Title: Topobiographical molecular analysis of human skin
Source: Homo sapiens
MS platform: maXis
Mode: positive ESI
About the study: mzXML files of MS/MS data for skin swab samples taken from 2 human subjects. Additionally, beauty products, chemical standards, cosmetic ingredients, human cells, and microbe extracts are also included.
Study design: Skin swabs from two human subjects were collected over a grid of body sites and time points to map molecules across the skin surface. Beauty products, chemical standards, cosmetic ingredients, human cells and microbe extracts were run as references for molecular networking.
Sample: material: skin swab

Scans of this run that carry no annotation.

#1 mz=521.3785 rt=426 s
MZ	I
521.3837	100
516.3546	5
515.8494	16
515.3466	22
513.8756	16
513.3735	24
512.8709	63
414.7551	4
177.1122	4
133.0864	18

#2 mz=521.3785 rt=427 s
MZ	I
521.3844	100
516.3495	3
515.8497	10
515.3489	10
513.8738	6
513.3718	22
512.8709	37
221.1381	3
177.1110	3
133.0854	9

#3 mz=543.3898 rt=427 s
MZ	I
543.3958	100
537.8602	8
537.3578	8
535.3820	41
534.8845	27
526.3781	9
525.3787	8
245.2189	10
177.1114	8
133.0842	15

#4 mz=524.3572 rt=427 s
MZ	I
524.3641	100
522.3866	34
521.8852	68
521.3841	91
515.3477	35
513.8710	15
513.3735	44
512.8712	54
177.1125	13
133.0853	11

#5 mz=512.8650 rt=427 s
MZ	I
512.8687	100
511.2768	15
510.3357	31
509.8339	25
504.3556	15
415.7654	13
414.7607	19
406.2472	16
243.1444	23
133.0876	17

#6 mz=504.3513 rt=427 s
MZ	I
502.8503	35
502.3512	52
501.8486	100
501.3202	14
493.8358	23
493.3341	43
395.7243	6
395.2276	6
177.1079	6
133.0863	7

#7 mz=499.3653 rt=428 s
MZ	I
499.3715	100
493.8344	17
493.3358	22
491.8620	15
491.3586	40
490.8571	85
395.2279	4
392.7459	6
285.2767	4
133.0848	10

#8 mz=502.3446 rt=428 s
MZ	I
502.3489	82
500.3729	51
499.8716	92
499.3710	100
494.3393	24
493.8373	33
493.3340	72
491.8605	24
491.3600	86
490.8573	81

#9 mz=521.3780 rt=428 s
MZ	I
521.3837	100
519.3544	12
515.3434	14
513.3674	26
512.8698	58
490.8615	17
414.7552	11
382.2625	8
261.1097	7
133.0856	8

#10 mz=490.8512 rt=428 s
MZ	I
490.8550	100
489.3275	12
393.7365	9
384.2369	15
295.6866	11
285.2800	10
199.1264	11
177.1096	18
133.0840	15
109.1003	11

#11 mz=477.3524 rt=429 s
MZ	I
477.3583	74
471.8250	18
471.3220	42
469.8475	16
469.3446	44
468.8434	100
373.2108	8
370.7338	9
177.1110	10
133.0852	9

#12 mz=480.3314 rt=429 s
MZ	I
480.3358	85
478.3604	20
477.8576	28
477.3560	62
472.3240	35
471.8231	66
471.3209	100
469.8454	41
469.3449	84
468.8432	89

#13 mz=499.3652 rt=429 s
MZ	I
493.3366	81
491.8664	51
491.3558	72
490.8551	100
483.3766	42
482.3844	74
468.8432	41
177.0911	65
154.0829	69
124.0813	39

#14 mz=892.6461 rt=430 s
MZ	I
892.6569	100
876.6343	3
875.6315	7
329.3049	1
309.1890	1
285.2794	1
221.1350	1
177.1116	1
133.0854	2
117.0889	1

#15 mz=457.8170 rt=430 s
MZ	I
457.8236	80
455.8476	26
455.3447	37
450.3099	15
449.8097	36
449.3092	100
447.8333	16
447.3308	76
446.8303	66
351.1986	18

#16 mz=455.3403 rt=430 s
MZ	I
455.3446	48
449.8116	15
449.3095	59
447.8344	13
447.3318	45
446.8316	100
348.7230	12
340.2086	11
177.1128	10
133.0849	13

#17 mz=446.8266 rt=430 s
MZ	I
446.8317	100
445.2896	32
444.2621	19
438.3134	36
349.7758	19
349.2247	19
340.7094	32
340.2073	82
221.1364	19
133.0859	30

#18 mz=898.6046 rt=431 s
MZ	I
898.6129	100
895.6636	13
895.5468	4
894.6603	16
676.3177	5
395.3610	5
376.2034	7
319.1867	4
227.1226	4
187.1467	5

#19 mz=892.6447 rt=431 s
MZ	I
892.6541	100
890.5814	7
889.5616	4
875.6251	6
831.5876	4
713.0106	4
447.3727	4
153.0935	4
133.0839	5
115.0755	3

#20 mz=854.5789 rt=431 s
MZ	I
854.5893	100
852.6384	2
852.5323	3
851.6455	7
851.5251	4
850.6320	17
834.6114	2
833.6107	2
511.3442	2
365.1360	3

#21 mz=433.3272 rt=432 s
MZ	I
433.3317	24
428.3033	19
427.7952	39
427.2939	100
425.8206	22
425.3225	45
424.8184	99
417.3357	21
329.1841	30
318.1944	29

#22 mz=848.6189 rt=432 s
MZ	I
848.6307	100
832.6121	3
831.5958	6
787.5815	2
591.4802	3
589.4803	4
329.3021	3
177.1109	6
149.0931	3
133.0865	5

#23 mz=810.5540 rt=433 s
MZ	I
810.5638	100
808.6052	3
808.5648	3
807.6122	8
806.6102	13
755.5065	2
365.1454	2
353.2666	2
184.0731	3
133.0861	2

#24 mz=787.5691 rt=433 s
MZ	I
787.5742	100
441.2735	19
397.2422	19
353.2151	21
285.2789	34
265.1650	28
221.1374	30
219.1249	25
177.1113	35
133.0851	40

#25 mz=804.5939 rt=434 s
MZ	I
804.6042	100
801.4984	3
788.5816	6
787.5783	11
613.3173	2
353.2209	3
309.1945	2
285.2807	2
184.0733	3
177.1136	4

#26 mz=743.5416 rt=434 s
MZ	I
743.5499	100
547.3319	17
373.3282	14
353.2146	22
329.3057	28
286.2800	17
285.2801	28
221.1385	29
177.1120	40
133.0851	44

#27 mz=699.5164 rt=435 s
MZ	I
699.5240	100
503.3094	19
329.3039	33
285.2794	31
265.1671	17
241.2508	13
221.1362	19
177.1104	46
163.0748	23
133.0854	41

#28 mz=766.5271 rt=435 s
MZ	I
764.4271	100
762.5790	93
752.6019	60
705.4858	71
452.2296	58
282.0213	69
262.2491	87
239.1024	56
147.0776	64
133.0905	78

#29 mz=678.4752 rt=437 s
MZ	I
678.4843	100
675.5311	7
674.5281	11
367.1365	8
366.1380	13
365.1333	79
339.1180	4
338.1078	8
337.1042	31
283.2617	4

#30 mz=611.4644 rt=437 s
MZ	I
415.2521	74
329.3028	49
309.1912	35
285.2789	82
241.2516	23
239.1473	21
221.1390	46
177.1124	78
133.0851	100
117.0879	24

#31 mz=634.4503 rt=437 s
MZ	I
634.4587	100
631.5080	5
631.4084	2
630.5009	4
615.4745	2
614.4830	2
177.1125	2

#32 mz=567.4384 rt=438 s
MZ	I
567.4454	100
371.2279	28
329.3066	24
285.2768	25
265.1647	20
241.2531	15
221.1381	19
197.2229	24
177.1110	41
133.0850	76

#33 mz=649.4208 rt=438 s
MZ	I
649.4261	51
647.4471	9
631.4462	8
401.2320	10
369.3012	8
338.1102	33
337.1042	100
293.1609	7
265.1830	7
174.1418	8

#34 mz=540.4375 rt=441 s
MZ	I
540.4451	67
525.4293	9
524.4233	35
523.4186	100
329.3030	11
327.2000	22
285.2800	13
221.1376	11
177.1119	12
133.0838	16

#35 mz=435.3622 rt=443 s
MZ	I
435.3674	100
285.2793	24
247.1685	12
239.1492	95
197.2276	19
195.1224	17
187.1495	17
177.1117	18
133.0855	81
111.1155	11

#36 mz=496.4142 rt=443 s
MZ	I
496.4186	23
480.3979	13
479.3926	100
437.3424	7
413.3224	11
329.3034	10
285.2767	9
283.1754	17
177.1117	10
133.0857	14

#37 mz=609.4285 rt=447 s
MZ	I
556.4086	13
429.3675	26
412.3624	34
411.3609	100
393.3484	45
191.0562	13
159.1198	14
149.0954	13
135.1166	14
111.1155	13

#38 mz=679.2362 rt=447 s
MZ	I
676.4786	5
676.4157	5
531.3643	5
512.4298	5
457.3565	5
367.1415	6
366.1404	25
365.1339	100
338.1046	29
337.1041	67

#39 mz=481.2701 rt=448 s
MZ	I
481.2754	100
466.3905	19
444.3500	5
443.3480	6
328.3156	5
272.2320	6
245.1362	6
193.1222	4
141.1155	4
121.1011	5

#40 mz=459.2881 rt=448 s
MZ	I
457.3495	65
329.1593	38
273.0948	53
255.0837	26
217.0334	81
200.0269	17
199.0220	100
153.0165	36
127.0378	19
109.0287	19

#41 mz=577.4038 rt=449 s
MZ	I
569.9042	17
569.3944	24
568.9003	31
541.3467	12
365.1362	27
337.1077	16
314.2863	13
310.2812	18
309.2784	100
133.0852	38

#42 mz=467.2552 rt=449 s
MZ	I
441.7556	76
419.3283	86
384.1774	90
338.1288	83
269.1084	83
215.1792	76
201.0895	100
177.1270	83
165.1263	76
116.0694	79

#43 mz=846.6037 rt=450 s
MZ	I
846.6091	90
844.6035	17
843.5662	18
829.5991	17
809.5312	15
589.4544	14
284.2666	13
283.2619	100
125.0951	20
123.1151	14

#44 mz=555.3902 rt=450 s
MZ	I
555.3973	100
553.3765	6
549.3602	16
547.8870	9
547.3842	23
546.8842	25
539.3871	5
314.2863	5
310.2807	11
309.2778	58

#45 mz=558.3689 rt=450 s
MZ	I
558.3727	23
556.3993	26
555.8954	52
555.3959	38
549.8599	14
547.8871	13
546.8842	19
479.3995	18
310.2792	16
309.2784	100

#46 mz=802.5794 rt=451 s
MZ	I
802.5877	97
800.5576	13
786.5635	13
785.5721	14
455.2920	11
381.0973	11
284.2650	13
283.2633	100
199.1208	11
121.1005	15

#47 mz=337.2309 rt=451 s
MZ	I
337.2344	100
335.2540	18
335.1719	19
303.2092	18
300.2289	22
295.1966	20
237.1871	31
197.1842	22
170.9921	18
139.9874	18

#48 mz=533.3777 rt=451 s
MZ	I
533.3835	100
531.3635	9
527.8439	13
527.3540	23
525.8757	8
525.3729	32
524.8699	45
310.2793	22
309.2780	84
121.1049	6

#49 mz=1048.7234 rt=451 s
MZ	I
1048.7349	83
703.5098	6
603.3098	8
471.3434	5
310.2785	5
309.2774	100
287.0991	5
261.1546	5
175.1112	5
137.0974	5

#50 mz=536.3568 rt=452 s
MZ	I
536.3620	57
534.3872	25
533.8865	46
533.3859	45
527.3509	25
525.8712	16
525.3729	21
524.8682	30
310.2813	30
309.2778	100

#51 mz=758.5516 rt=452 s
MZ	I
758.5606	73
755.5253	29
743.5398	12
741.5396	14
615.4051	13
365.1353	19
337.1075	12
284.2663	22
283.2614	100
155.0999	11

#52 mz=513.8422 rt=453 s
MZ	I
513.8475	57
511.8704	32
511.3702	21
506.3365	15
505.8297	18
505.3347	22
503.3607	20
502.8542	14
310.2800	21
309.2787	100

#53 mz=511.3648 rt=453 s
MZ	I
509.3600	11
505.8375	17
505.3360	25
503.3565	13
502.8559	45
493.3679	8
441.3567	8
408.2755	7
310.2795	38
309.2796	100

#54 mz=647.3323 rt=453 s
MZ	I
647.3411	100
645.3845	13
527.3906	17
366.1406	9
337.1033	20
243.1166	7
197.1191	6
175.1428	6
166.0882	7
149.0712	7

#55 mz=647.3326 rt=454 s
MZ	I
647.3403	100
645.4470	9
529.3883	5
527.3882	14
375.2090	8
337.1036	31
265.1007	6
249.1838	6
142.9382	6
107.0090	11

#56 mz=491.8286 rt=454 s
MZ	I
491.8348	76
489.8549	20
489.3607	49
483.8208	23
483.3233	60
481.3482	19
480.8447	31
456.3427	17
310.2822	40
309.2787	100

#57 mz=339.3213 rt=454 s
MZ	I
337.1034	100
321.3161	9
307.6916	5
303.2991	10
251.2329	5
233.2334	5
181.1616	5
163.0766	5
105.0518	5
105.0314	7

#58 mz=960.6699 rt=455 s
MZ	I
960.6785	100
958.7762	7
957.9827	8
944.6479	11
672.3521	7
353.3097	8
310.2813	20
309.2778	92
169.1020	8
96.0840	7

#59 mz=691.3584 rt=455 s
MZ	I
691.3671	100
689.4888	13
681.4870	4
680.9764	5
572.4180	12
571.4164	23
455.3383	4
395.1972	5
267.1613	5
239.0896	7

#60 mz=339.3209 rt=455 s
MZ	I
337.1042	100
321.3106	6
239.2316	5
209.1844	5
185.1050	5
183.1680	5
177.1612	4
149.1331	6
141.1140	5
107.0849	9

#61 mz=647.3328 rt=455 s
MZ	I
645.4603	18
644.4586	30
626.4921	22
567.4368	21
527.3902	18
337.1027	100
265.1050	18
243.1230	23
228.1242	18
219.0987	18

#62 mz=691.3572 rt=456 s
MZ	I
688.5186	26
688.4617	19
684.4487	21
603.3153	18
590.4227	21
572.4232	44
571.4193	100
337.1065	22
243.1188	29
239.0853	29

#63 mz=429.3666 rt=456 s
MZ	I
429.3723	100
427.3528	23
411.3653	32
394.3629	11
393.3528	21
359.2942	15
271.2098	11
243.1722	12
173.1305	11
107.0855	11

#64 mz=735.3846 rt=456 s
MZ	I
735.3915	100
733.4849	6
650.4234	5
634.4539	7
633.4602	4
617.4482	4
616.4493	14
615.4432	17
365.1360	10
265.1083	7

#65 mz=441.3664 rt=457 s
MZ	I
441.3694	66
425.3365	30
424.3639	57
423.3564	100
405.3482	72
269.2266	26
161.1315	30
121.1022	29
105.0695	32
99.0453	27

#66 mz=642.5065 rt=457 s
MZ	I
642.5131	100
640.4606	11
639.4505	12
637.4561	12
626.4985	15
625.4881	36
453.3507	16
365.1402	13
149.0589	12
133.0836	11

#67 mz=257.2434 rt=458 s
MZ	I
257.2456	100
233.2120	11
201.1842	20
173.1548	18
145.1200	13
139.1090	15
125.1283	10
125.0950	28
117.0910	15
103.0749	28

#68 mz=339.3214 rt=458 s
MZ	I
337.1035	100
331.2165	5
321.3098	3
303.3026	6
258.2478	5
257.2475	17
239.2354	8
163.0772	3
149.1345	6
121.0996	3

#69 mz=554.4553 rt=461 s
MZ	I
554.4606	50
538.4420	21
537.4364	100
327.2018	29
255.2690	12
239.1520	11
222.1404	11
125.0928	11
117.0899	13
112.0858	10

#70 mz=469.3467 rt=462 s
MZ	I
469.3516	100
453.3387	20
451.4048	11
450.3856	22
449.3817	57
240.1497	11
239.1478	33
213.1100	21
157.0864	15
133.0844	14

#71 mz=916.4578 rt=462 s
MZ	I
916.4667	90
789.9892	29
677.9744	44
577.2984	35
545.2358	21
377.1962	34
247.9357	18
201.1105	24
177.0907	100
105.0329	48

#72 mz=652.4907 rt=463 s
MZ	I
652.4973	59
636.4764	15
635.4735	22
338.1135	10
337.1036	37
311.2910	5
310.2807	15
309.2772	100
177.1105	6
125.0935	5

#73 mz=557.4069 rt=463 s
MZ	I
555.4619	35
555.4191	40
555.3864	29
549.4035	100
548.8936	43
371.1049	30
301.0595	31
261.1433	29
191.1762	38
133.0836	29

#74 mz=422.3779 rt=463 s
MZ	I
406.3596	26
405.3553	100
299.2936	7
255.2679	4
211.2405	6
196.1266	5
195.1215	52
177.1104	13
151.0937	4
133.0852	13

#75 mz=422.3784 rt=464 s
MZ	I
406.3604	29
405.3560	100
361.3287	5
343.3214	5
299.2950	5
211.2407	6
196.1243	8
195.1218	54
177.1115	14
133.0855	18

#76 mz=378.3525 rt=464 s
MZ	I
363.3245	5
362.3319	19
361.3296	57
299.2913	6
211.2383	6
169.1953	7
152.0999	14
151.0963	100
133.0850	30
125.1313	6

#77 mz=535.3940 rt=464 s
MZ	I
535.3989	100
529.3653	26
527.8850	13
527.3875	34
526.8833	43
491.3192	10
483.3796	10
317.7035	11
221.1445	10
133.0830	20

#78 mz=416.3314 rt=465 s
MZ	I
414.4296	30
400.3125	27
399.3107	83
396.4199	18
381.2979	66
240.2404	17
239.2367	89
143.0694	100
125.0599	66
97.0640	16

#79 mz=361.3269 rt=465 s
MZ	I
341.3031	6
211.1298	2
199.2104	2
185.0428	2
164.0784	20
163.0748	100
155.0663	2
151.0962	5
106.0362	5
105.0330	32

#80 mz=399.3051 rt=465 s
MZ	I
381.2976	18
363.3010	11
239.2360	71
143.0697	98
126.0638	16
125.0593	100
113.0603	12
109.1017	11
97.0639	20
95.0830	18

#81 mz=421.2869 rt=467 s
MZ	I
421.2920	100
419.2750	8
401.3310	8
384.3280	7
383.3276	17
365.3145	14
271.1471	9
197.0807	8
171.1382	19
145.0976	7

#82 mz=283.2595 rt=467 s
MZ	I
265.2529	45
247.2413	100
195.1748	42
191.1773	40
167.1414	35
163.1481	41
149.1321	31
139.1120	31
135.1151	42
109.1014	34

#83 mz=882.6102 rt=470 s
MZ	I
882.6200	100
879.6647	6
879.5988	10
878.6804	9
587.3480	7
456.2634	5
326.2041	6
245.0674	7
133.0996	5
119.0829	5

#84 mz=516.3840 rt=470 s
MZ	I
484.3698	23
483.3680	100
481.3504	39
314.2764	11
313.2729	40
245.1379	54
243.1221	14
228.1319	12
227.1271	58
177.0878	10

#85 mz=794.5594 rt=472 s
MZ	I
794.5679	100
791.6161	8
790.6165	11
774.6011	2
773.5719	2
453.3360	2
365.1375	2
337.1010	2
295.2200	2
184.0731	2

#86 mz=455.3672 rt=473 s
MZ	I
455.3721	100
453.3299	5
361.3312	29
313.2717	8
240.2503	4
239.2367	7
175.0126	7
151.0961	9
143.1063	7
125.0982	6

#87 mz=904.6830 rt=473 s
MZ	I
904.6904	100
902.6329	11
463.2758	6
449.3249	11
325.2746	5
289.2354	7
175.1346	5
173.1538	6
171.0958	6
115.1127	11

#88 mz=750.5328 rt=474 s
MZ	I
750.5403	100
748.5281	8
747.6010	10
747.5610	7
746.5917	8
730.5308	7
543.4621	7
475.2531	6
337.1092	11
233.1688	6

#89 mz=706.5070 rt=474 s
MZ	I
706.5132	100
703.5687	7
702.5609	4
686.5409	3
367.1431	2
366.1377	4
365.1350	30
221.1340	2
213.1161	2
163.0776	2

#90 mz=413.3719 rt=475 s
MZ	I
413.3741	49
411.3611	100
396.3725	15
395.3669	54
214.1674	7
213.1615	6
187.1483	8
147.1180	6
133.0997	10
105.0696	8

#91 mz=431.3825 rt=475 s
MZ	I
431.3849	22
429.3700	14
429.3335	12
415.3825	14
414.3791	34
413.3770	100
396.3649	17
395.3665	22
108.0892	8
91.0536	11

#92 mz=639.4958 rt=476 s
MZ	I
639.5040	100
637.4302	17
595.4667	14
415.2529	14
357.3338	23
313.3083	26
295.1899	15
177.1121	25
169.1931	13
133.0848	38

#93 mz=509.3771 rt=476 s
MZ	I
509.3822	100
506.3411	7
473.3566	7
451.3633	6
299.2499	9
265.2501	8
227.1276	7
194.1250	7
133.0584	7
107.0837	7

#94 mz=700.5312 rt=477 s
MZ	I
684.5338	30
683.5316	44
543.4372	23
542.4409	49
540.4622	100
401.2289	34
357.3349	28
337.1057	29
293.2116	22
163.0746	48

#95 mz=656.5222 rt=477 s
MZ	I
656.5295	100
641.5112	3
640.5057	12
639.5020	27
415.2539	3
357.3372	3
265.1603	3
221.1357	3
177.1114	3
133.0847	4

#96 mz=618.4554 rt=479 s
MZ	I
618.4618	100
616.4980	5
615.5112	5
598.4814	6
554.4692	4
456.3186	4
329.7253	4
318.1771	4
133.1019	6
122.1089	3

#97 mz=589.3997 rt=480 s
MZ	I
589.4075	100
587.4455	17
586.3752	10
574.9254	9
573.3793	10
570.4436	15
557.4114	11
297.1979	9
151.1122	10
141.1116	10

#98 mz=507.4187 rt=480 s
MZ	I
507.4238	90
428.3387	19
427.3378	100
357.3357	11
313.3083	24
284.1748	25
283.1734	57
195.1182	13
177.1115	38
133.0847	80

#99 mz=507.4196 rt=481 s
MZ	I
507.4237	68
428.3403	36
427.3374	100
357.3376	13
313.3106	21
283.1743	42
225.2580	18
221.1367	22
177.1133	22
133.0850	73

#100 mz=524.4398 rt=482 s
MZ	I
508.4281	32
507.4229	100
463.3928	7
357.3325	9
313.3083	12
283.1731	20
269.2799	7
239.1478	6
177.1117	10
133.0842	11
